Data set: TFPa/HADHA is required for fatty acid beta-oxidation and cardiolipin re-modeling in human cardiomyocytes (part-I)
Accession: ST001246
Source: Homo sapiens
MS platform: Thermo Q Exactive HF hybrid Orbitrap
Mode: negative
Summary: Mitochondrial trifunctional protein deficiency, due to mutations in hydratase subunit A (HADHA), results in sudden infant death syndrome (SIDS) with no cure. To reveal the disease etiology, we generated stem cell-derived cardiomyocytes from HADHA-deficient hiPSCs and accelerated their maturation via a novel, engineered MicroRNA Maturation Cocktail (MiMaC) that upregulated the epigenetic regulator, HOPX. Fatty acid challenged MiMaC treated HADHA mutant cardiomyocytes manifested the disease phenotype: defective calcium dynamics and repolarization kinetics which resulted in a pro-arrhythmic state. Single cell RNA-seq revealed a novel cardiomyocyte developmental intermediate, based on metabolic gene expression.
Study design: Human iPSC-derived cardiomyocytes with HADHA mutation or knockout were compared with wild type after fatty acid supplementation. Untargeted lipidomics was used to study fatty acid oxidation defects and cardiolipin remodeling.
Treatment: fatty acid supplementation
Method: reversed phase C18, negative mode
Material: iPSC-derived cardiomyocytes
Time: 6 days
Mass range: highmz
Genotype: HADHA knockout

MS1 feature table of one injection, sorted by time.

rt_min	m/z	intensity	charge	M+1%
5.04	1590.0676	1.8e4	-	-
5.05	1502.0153	8.4e4	1	100
5.05	1536.0550	8.2e4	1	94
5.05	1606.1024	6.5e4	-	-
5.05	1602.0679	3.5e4	1	96
5.06	1430.0228	1.0e5	1	90
5.06	1535.0236	4.1e4	-	-
5.06	1526.0370	3.0e4	1	101
5.06	1452.0058	1.7e4	1	111
5.06	1528.0421	4.9e4	1	59
5.06	1494.0250	3.7e4	1	104
5.06	1511.0979	4.8e4	-	-
5.06	1562.0796	3.8e4	-	-
5.07	1484.0942	2.1e4	-	-
5.07	1460.0719	2.4e4	-	-
5.07	1668.1433	2.3e4	-	-
5.08	1676.1507	5.9e4	1	94
5.08	1690.1685	4.0e4	-	-
5.08	1657.1318	3.3e4	1	100
5.08	1682.1608	2.8e4	1	84
5.08	1305.8028	2.3e4	-	-
5.08	1670.1522	1.9e4	-	-
5.08	1693.1611	1.7e4	-	-
5.08	1502.1038	1.6e4	-	-
5.08	1662.1231	1.8e4	1	77
5.09	1588.1560	1.1e5	1	72
5.09	1488.0451	8.3e4	-	-
5.09	1456.0464	7.6e4	1	101
5.09	1694.1592	6.9e4	1	98
5.09	1571.1379	5.0e4	-	-
5.09	1691.1691	3.9e4	1	77
5.09	1678.1568	3.2e4	1	44
5.09	1658.1547	2.5e4	-	-
5.09	1520.0572	2.1e4	-	-
5.09	1674.1731	2.0e4	-	-
5.09	1708.1780	4.5e4	1	106
5.09	1560.6321	2.7e4	1	67
5.09	1951.9170	1.8e4	2	190
5.09	1521.0402	1.7e4	-	-
5.10	1562.1292	3.4e4	-	-
5.10	1569.6356	3.2e4	1	68
5.10	1673.1635	2.3e4	-	-
5.10	1960.9204	2.1e4	2	128
5.11	1603.1315	9.7e4	1	120
5.11	1458.0669	4.6e4	-	-
5.11	1441.0138	2.1e4	1	74
5.11	1573.6393	2.1e4	1	81
5.11	1978.4284	1.9e4	-	-
5.11	1306.8057	1.8e4	-	-
5.11	1978.9287	1.7e4	-	-
5.11	1277.8102	1.3e5	1	77
5.11	1620.1460	1.2e5	1	101
5.11	1538.0781	1.2e5	1	98
5.11	1583.1417	1.1e5	-	-
5.11	1630.1464	8.2e4	-	-
5.11	1616.1706	6.4e4	1	82
5.11	1322.0612	6.0e4	1	86
5.11	1296.0453	5.3e4	1	91
5.11	1593.0881	4.2e4	-	-
5.11	1387.0618	4.0e4	1	99
5.11	1353.9265	3.9e4	1	98
5.11	1459.0976	3.8e4	1	74
5.11	1644.1151	3.4e4	1	95
5.11	1415.0122	2.9e4	1	71
5.11	1894.2913	2.8e4	1	104
5.11	1502.1564	2.6e4	1	64
5.11	1543.1019	2.6e4	-	-
5.11	1264.8686	2.5e4	1	81
5.11	1239.8407	2.4e4	1	111
5.11	1442.1136	2.3e4	1	101
5.11	1567.1240	2.2e4	-	-
5.11	1438.0233	2.1e4	-	-
5.11	1711.1640	2.1e4	1	71
5.11	1311.8805	1.9e4	1	81
5.11	1476.0390	1.8e4	1	93
5.11	1582.6435	1.8e4	-	-
5.11	1688.1138	1.7e4	-	-
5.12	1717.1896	1.8e4	-	-
5.12	1794.2375	2.2e4	-	-
5.13	1504.0347	1.2e5	1	85
5.13	1554.0687	8.2e4	1	88
5.13	1565.1130	7.2e4	-	-
5.13	1592.0828	3.9e4	-	-
5.13	1792.2292	3.6e4	1	92
5.13	1466.0475	3.3e4	1	49
5.13	1702.1672	2.7e4	1	89
5.13	1716.1810	1.7e4	-	-
5.14	1631.1397	5.6e4	1	116
5.14	1642.1902	5.2e4	1	98
5.14	1553.1222	3.7e4	-	-
5.14	1529.0324	3.5e4	-	-
5.14	1552.0404	3.2e4	1	153
5.14	1619.1000	2.7e4	-	-
5.14	1536.0316	2.2e4	1	96
5.14	1640.1683	3.0e4	-	-
5.15	1552.1289	1.3e5	-	-
5.15	1629.1419	6.5e4	-	-
5.15	1528.0282	3.2e4	-	-
5.15	1295.0334	1.8e4	-	-
5.15	1646.1740	6.2e4	1	97
5.15	1537.1132	3.0e4	-	-
5.15	1728.1795	1.7e4	1	109
5.16	1652.1895	1.1e5	1	102
5.16	1660.1959	8.0e4	1	111
5.16	1602.1046	5.2e4	-	-
5.16	1294.0304	1.9e4	-	-
5.16	1734.1889	1.7e4	1	81
5.16	1639.1827	8.6e4	1	53
5.16	1510.1144	6.3e4	-	-
5.16	1720.1789	3.2e4	1	86
5.16	1658.1257	2.2e4	-	-
5.17	1671.1303	1.8e4	1	83
5.17	1509.1089	1.3e5	-	-
5.17	1584.1549	1.2e5	1	72
5.17	1624.1575	9.6e4	1	75
5.17	1482.0876	8.5e4	-	-
5.17	1678.2016	6.4e4	1	92
5.17	1618.1879	6.3e4	1	105
5.17	1664.1901	5.5e4	1	74
5.17	1605.1346	4.9e4	-	-
5.17	1614.1518	4.8e4	-	-
5.17	1650.1764	4.4e4	1	87
5.17	1590.1003	3.7e4	-	-
5.17	1656.1334	3.3e4	1	93
5.17	1663.1927	3.3e4	-	-
5.17	1641.1777	2.3e4	-	-
5.17	1692.1857	2.2e4	1	96
5.17	1667.1804	2.0e4	-	-
5.17	1681.1807	2.0e4	-	-
5.17	1722.1825	1.9e4	1	62
5.17	1578.0944	9.3e4	-	-
5.17	1592.1582	3.5e4	1	116
5.17	1255.7895	3.1e4	1	75
5.17	1704.1835	3.1e4	1	98
5.17	1545.1177	3.0e4	-	-
5.17	1718.1870	1.9e4	1	95
5.17	1676.1798	1.8e4	-	-
5.17	1696.1487	1.7e4	1	102
5.18	1617.0866	2.3e4	-	-
5.18	1707.1764	1.7e4	-	-
5.18	1568.1682	1.0e5	1	92
5.18	1670.1282	2.0e4	-	-
5.19	1297.8358	2.7e4	1	85
5.19	1726.1995	1.6e4	-	-
5.19	1614.1100	6.0e4	1	106
5.19	1541.1164	5.8e4	-	-
5.19	1554.1425	5.2e4	1	90
5.19	1542.1398	4.8e4	-	-
5.19	1510.0211	4.3e4	1	97
5.19	1588.0886	4.1e4	1	113
5.19	1683.1865	3.7e4	1	78
5.19	1681.1514	1.7e4	-	-
5.19	1278.0257	4.9e4	-	-
5.19	1641.1165	4.0e4	-	-
5.19	1535.0361	4.0e4	1	108
5.19	1486.0246	3.5e4	1	98
5.20	1480.0742	6.8e4	1	101
5.20	1438.0247	4.2e4	1	101
5.20	1560.0616	3.0e4	1	82
5.20	1586.0598	1.9e4	1	89
5.21	1276.0185	1.2e5	1	85
5.21	1496.0544	1.1e5	1	88
5.21	1562.0751	8.1e4	1	78
5.21	1440.0855	7.5e4	-	-
5.21	1550.0092	3.9e4	1	104
5.21	1343.8152	2.8e4	-	-
5.21	1621.2068	2.6e4	-	-
5.21	1419.0025	2.1e4	-	-
5.21	1279.0350	1.8e4	-	-
5.21	1487.1351	1.6e4	-	-
5.21	1639.1093	6.5e4	1	110
5.21	1396.0121	1.2e5	-	-
5.21	1543.9985	5.5e4	1	101
5.21	1436.1009	3.4e4	1	103
5.22	1445.8191	1.3e5	1	90
5.22	1613.1686	1.1e5	1	61
5.22	1221.8269	6.5e4	1	85
5.22	1246.8574	5.3e4	-	-
5.22	1445.7579	4.0e4	-	-
5.22	1486.1317	2.8e4	-	-
5.22	1716.6854	2.6e4	2	112
5.22	1431.0234	2.6e4	1	67
5.22	1251.7923	2.4e4	-	-
5.22	1426.0350	2.4e4	1	90
5.22	1344.8194	1.9e4	1	54
5.22	1370.9771	1.9e4	1	129
5.23	1441.0881	1.1e5	-	-
5.23	1446.3066	5.0e4	2	228
5.23	1716.1886	4.4e4	1	66
5.23	1360.9378	1.9e4	-	-
5.24	1335.9113	6.5e4	1	90
5.24	1992.4111	5.3e4	1	108
5.24	1959.3179	4.9e4	1	111
5.24	1443.0920	4.2e4	1	58
5.24	1719.2233	3.7e4	2	181
5.24	1626.9383	3.0e4	1	72
5.24	1293.8664	2.8e4	1	109
5.24	1399.0140	5.5e4	-	-
5.24	1521.1120	5.0e4	-	-
5.24	1292.0511	3.3e4	1	93
5.25	1583.2171	9.1e4	1	100
5.25	1442.0909	7.6e4	-	-
5.25	1245.0247	7.6e4	1	54
5.25	1994.4153	3.7e4	1	31
5.25	1472.2670	8.7e4	1	83
5.25	1460.0494	4.2e4	1	82
5.25	1966.3917	2.9e4	-	-
5.26	1487.0648	3.4e4	-	-
5.26	1723.7673	3.2e4	-	-
5.26	1536.1235	1.3e5	1	42
5.26	1506.1931	1.0e5	1	100
5.26	1585.2130	6.8e4	-	-
5.26	1589.0964	4.3e4	-	-
5.26	1732.2266	2.8e4	2	198
5.26	1736.7663	2.4e4	-	-
5.26	1466.0951	8.5e4	1	145
5.26	1512.1641	2.2e4	-	-
5.27	1209.7361	1.1e5	1	72
5.27	1271.0409	7.2e4	1	69
5.27	1247.8519	6.7e4	1	75
5.27	1568.1233	3.5e4	1	144
5.27	1319.8859	3.4e4	-	-
5.27	1678.2018	1.9e4	-	-
5.28	1422.0295	9.9e4	-	-
5.28	1497.8380	9.1e4	1	98
5.28	1498.2899	9.0e4	1	89
5.28	1638.1837	7.9e4	1	109
5.28	1624.1493	6.7e4	1	108
5.28	1586.1898	5.0e4	-	-
5.28	1650.1652	4.9e4	1	110
5.28	1614.1034	4.8e4	1	84
5.28	1547.1115	3.9e4	1	98
5.28	1617.1241	3.1e4	-	-
5.28	1318.0633	2.7e4	1	97
5.28	1583.1149	2.6e4	-	-
5.28	1579.9777	2.4e4	-	-
5.28	1634.1631	2.2e4	-	-
5.28	1588.1972	2.1e4	-	-
5.28	1364.9374	1.9e4	-	-
5.28	1505.1477	6.0e4	-	-
5.28	1499.2474	5.8e4	-	-
5.28	1272.8677	4.1e4	1	114
5.28	1612.0896	3.3e4	1	67
5.28	1553.0995	2.3e4	-	-
5.28	1641.1153	2.0e4	-	-
5.29	1287.8317	1.8e4	-	-
5.29	1596.0209	1.7e4	-	-
5.30	1616.1241	3.2e4	-	-
5.30	1321.8907	1.7e4	-	-
5.30	1552.1018	3.6e4	-	-
5.30	1482.8725	2.7e4	-	-
5.31	1604.1742	1.1e5	-	-
5.31	1536.1576	8.7e4	1	83
5.31	1585.1394	7.6e4	-	-
5.31	1361.9281	6.9e4	1	96
5.31	1550.0785	6.7e4	-	-
5.31	1482.3120	4.5e4	1	107
5.31	1544.0955	3.7e4	1	101
5.31	1320.8839	3.1e4	-	-
5.31	1407.0533	2.5e4	-	-
5.31	1386.9547	2.3e4	1	103
5.31	1344.9073	2.3e4	1	105
5.31	1470.1111	2.0e4	-	-
5.31	1640.0839	1.9e4	-	-
5.31	1300.0596	2.2e4	1	78
5.31	1606.1743	2.0e4	-	-
5.31	1374.0924	2.0e4	1	71
5.32	1406.0588	2.0e4	-	-
5.32	1605.1746	4.7e4	-	-
5.32	1886.9121	3.7e4	2	162
5.32	1519.1181	3.2e4	-	-
5.32	1526.9081	2.2e4	-	-
5.32	1483.2663	2.2e4	-	-
5.32	1437.0832	2.1e4	-	-
5.33	1504.0852	8.0e4	1	44
5.33	1527.3709	2.4e4	-	-
5.33	1861.3954	2.1e4	1	93
5.33	1594.1228	1.1e5	1	94
5.33	1563.1724	6.0e4	-	-
5.33	1325.9259	2.6e4	2	160
5.34	1861.8952	2.1e4	-	-
5.34	1693.2090	2.1e4	2	147
5.34	1581.1140	2.0e4	-	-
5.34	1527.3255	2.0e4	-	-
5.34	1523.0972	7.9e4	-	-
5.34	1611.1468	3.4e4	-	-
5.34	1572.1236	3.1e4	-	-
5.34	1298.0613	3.0e4	1	73
5.34	1381.0218	1.9e4	-	-
5.34	1680.2001	1.9e4	1	54
5.34	1588.1630	7.0e4	1	82
5.34	1549.1867	3.8e4	1	82
5.34	1466.0588	2.4e4	-	-
5.34	1312.9180	2.3e4	-	-
5.35	1398.0301	9.4e4	1	98
5.35	1547.1325	2.5e4	-	-
5.35	1408.0542	1.9e4	1	54
5.35	1634.1539	9.1e4	1	95
5.35	1620.1381	6.7e4	1	102
5.35	1271.0405	4.7e4	1	85
5.35	1899.9155	2.0e4	2	164
5.35	1426.0512	1.9e4	1	21
5.35	1919.2910	1.8e4	1	127
5.36	1221.0265	3.7e4	1	62
5.36	1211.7463	3.5e4	1	50
5.36	1478.1098	2.7e4	-	-
5.36	1631.1887	2.7e4	-	-
5.36	1338.9375	2.6e4	2	166
5.36	1600.1485	1.2e5	1	94
5.36	1586.1652	3.9e4	1	106
5.36	1615.1711	3.7e4	-	-
5.36	1654.1983	3.5e4	1	94
5.36	1238.7702	1.8e4	1	95
5.37	1926.4327	4.1e4	2	128
5.37	1633.1416	1.8e4	-	-
5.37	1575.2099	3.0e4	1	104
5.38	1646.1549	9.8e4	1	88
5.38	1925.9252	3.3e4	-	-
5.38	1912.9147	3.2e4	-	-
5.38	1649.1576	2.2e4	-	-
5.39	1247.0427	3.0e4	1	75
5.39	1941.4359	2.8e4	-	-
5.39	1577.2091	1.8e4	-	-
5.39	1504.1298	1.0e5	-	-
5.39	1548.1218	9.9e4	1	91
5.39	1913.9250	7.9e4	-	-
5.39	1584.1794	5.3e4	-	-
5.39	1488.1090	4.2e4	1	39
5.39	1736.1536	2.9e4	-	-
5.39	1612.1850	2.8e4	1	107
5.39	1470.0888	2.2e4	1	69
5.39	1507.1416	2.1e4	-	-
5.39	1279.9943	1.8e4	-	-
5.39	1938.9335	5.2e4	2	165
5.39	1941.9466	2.0e4	-	-
5.40	1577.9236	1.1e5	2	102
5.40	1505.1342	8.8e4	1	50
5.40	1913.4225	7.0e4	1	118
5.40	1578.8559	3.4e4	2	223
5.40	1599.1560	2.8e4	-	-
5.40	1738.1643	1.8e4	-	-
5.40	1940.9442	6.2e4	-	-
5.40	1663.1794	5.0e4	-	-
5.40	1914.9324	4.4e4	-	-
5.40	1578.4806	3.7e4	2	187
5.40	1580.4870	1.9e4	-	-
5.41	1577.0014	3.2e4	-	-
5.41	1467.0600	1.9e4	-	-
5.41	1734.2288	3.0e4	-	-
5.41	1958.4506	2.3e4	2	127
5.41	1623.1970	1.6e4	-	-
5.42	1556.1328	8.7e4	-	-
5.42	1479.9834	2.1e4	-	-
5.42	1351.9387	8.4e4	1	132
5.42	1557.1259	5.2e4	-	-
5.42	1731.7279	4.9e4	2	221
5.42	1648.1595	4.9e4	-	-
5.42	1490.0595	3.3e4	-	-
5.42	1737.1577	3.0e4	-	-
5.42	1264.8340	1.9e4	-	-
5.43	1945.3062	3.0e4	1	115
5.43	1589.1909	2.7e4	-	-
5.44	1450.0842	1.0e5	1	100
5.44	1757.2352	2.2e4	2	115
5.44	1278.0358	9.6e4	1	74
5.44	1329.0534	3.7e4	-	-
5.44	1364.9463	3.2e4	-	-
5.44	1744.7332	1.8e4	2	155
5.45	1952.4463	2.3e4	1	71
5.45	1746.2408	2.3e4	-	-
5.45	1952.9452	1.8e4	1	45
5.45	1710.1886	3.1e4	1	124
5.45	1504.0682	2.2e4	-	-
5.45	1758.7447	2.1e4	-	-
5.45	1559.1232	1.1e5	-	-
5.45	1664.1858	6.2e4	1	84
5.45	1686.1888	6.0e4	1	96
5.45	1672.1735	5.1e4	-	-
5.45	1546.1186	4.2e4	1	108
5.45	1328.0513	3.9e4	-	-
5.45	1365.4493	3.5e4	2	116
5.45	1696.1705	2.9e4	1	73
5.45	1440.0421	1.8e4	-	-
5.45	1759.2501	1.6e4	-	-
5.46	1674.1752	3.0e4	-	-
5.47	1236.0245	1.3e5	1	71
5.47	1516.0730	9.4e4	1	77
5.47	1260.0243	7.6e4	1	75
5.47	1300.0556	6.6e4	1	83
5.47	1736.2050	4.8e4	1	132
5.47	1598.1373	4.4e4	-	-
5.47	1459.0611	4.2e4	-	-
5.47	1378.4569	3.8e4	2	91
5.47	1704.2155	3.4e4	1	97
5.47	1972.3267	2.3e4	1	71
5.47	1965.4490	2.3e4	-	-
5.47	1650.1638	2.0e4	1	116
5.47	1520.0908	2.0e4	-	-
5.47	1369.8574	1.7e4	1	87
5.47	1762.1958	1.7e4	-	-
